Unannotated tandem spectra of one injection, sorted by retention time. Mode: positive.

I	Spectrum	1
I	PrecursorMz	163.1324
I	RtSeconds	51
#M/Z	relative abundance
163.1314	100
89.0601	30
107.0676	30
101.0978	20
107.0705	15
55.0541	10
102.9674	10

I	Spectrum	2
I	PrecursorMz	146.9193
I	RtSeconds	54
#M/Z	relative abundance
146.9171	100
146.9223	71
102.9313	18
102.9256	11
73.0651	6
84.0522	6
85.0292	6
87.9063	6
102.9213	6
105.9418	6
113.0432	6
115.0484	6
127.0533	6
129.0727	6
130.0489	6
130.0698	6
130.0891	6
144.9356	6

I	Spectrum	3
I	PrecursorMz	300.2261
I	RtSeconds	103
#M/Z	relative abundance
283.1714	100
283.1762	90
133.0877	20
283.1619	20
214.9542	15
240.9801	15
177.1062	10

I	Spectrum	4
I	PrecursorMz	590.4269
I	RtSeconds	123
#M/Z	relative abundance
590.4301	100
590.4197	47
573.3959	16
59.0674	5
128.9556	5
484.7866	5
484.8395	5
486.7859	5
486.8763	5
489.1110	5
508.8259	5
525.7928	5
528.8588	5

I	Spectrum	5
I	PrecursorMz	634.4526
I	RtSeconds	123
#M/Z	relative abundance
634.4515	100
153.0719	5
211.1328	5
219.1254	5
255.1516	5
462.3036	5
487.9275	5
510.8964	5
512.7823	5
528.8231	5
528.9044	5
531.8198	5
560.2704	5
572.7836	5
574.9532	5
575.0887	5
581.3571	5
582.0760	5

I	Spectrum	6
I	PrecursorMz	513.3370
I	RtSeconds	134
#M/Z	relative abundance
513.3398	100
513.3334	79
328.2041	7
59.0675	3
104.1118	3
428.2039	3
431.0857	3
442.3973	3
453.1874	3
453.8132	3
454.2859	3
455.2772	3
468.8863	3
469.9302	3

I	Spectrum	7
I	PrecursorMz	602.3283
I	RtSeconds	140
#M/Z	relative abundance
602.3276	100
544.3432	55
544.3366	53
544.3300	37
544.3234	29
544.3597	24
544.3135	15

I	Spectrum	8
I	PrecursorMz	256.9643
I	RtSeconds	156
#M/Z	relative abundance
256.9648	100
196.9132	29
239.1586	14
240.1516	14
59.0640	7

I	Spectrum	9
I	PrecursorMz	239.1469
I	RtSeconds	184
#M/Z	relative abundance
239.1500	100
133.0859	26
89.0639	13
133.0924	13
89.0559	9
163.0699	9
59.0510	4
222.1245	4

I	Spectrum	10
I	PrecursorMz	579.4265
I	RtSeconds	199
#M/Z	relative abundance
579.4211	100
570.9127	18
570.9229	14
571.4158	11
177.1120	7
301.1347	7
301.1543	7
458.7841	7

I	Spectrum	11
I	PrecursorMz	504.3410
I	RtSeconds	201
#M/Z	relative abundance
504.3457	100
445.2487	7
446.2629	4
460.2346	4

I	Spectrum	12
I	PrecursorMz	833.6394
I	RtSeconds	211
#M/Z	relative abundance
833.6356	100
833.6438	83
328.9984	5
773.3513	5
789.6956	5

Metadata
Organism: Homo sapiens
Preparation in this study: Plasma lipid extraction; UPLC (ACQUITY H-Class) coupled to TripleTOF 5600 mass spectrometer.
Material: plasma
Data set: Comparable plasma lipid changes in patients with high-grade cervical intraepithelial neoplasia and patients with cervical cancer
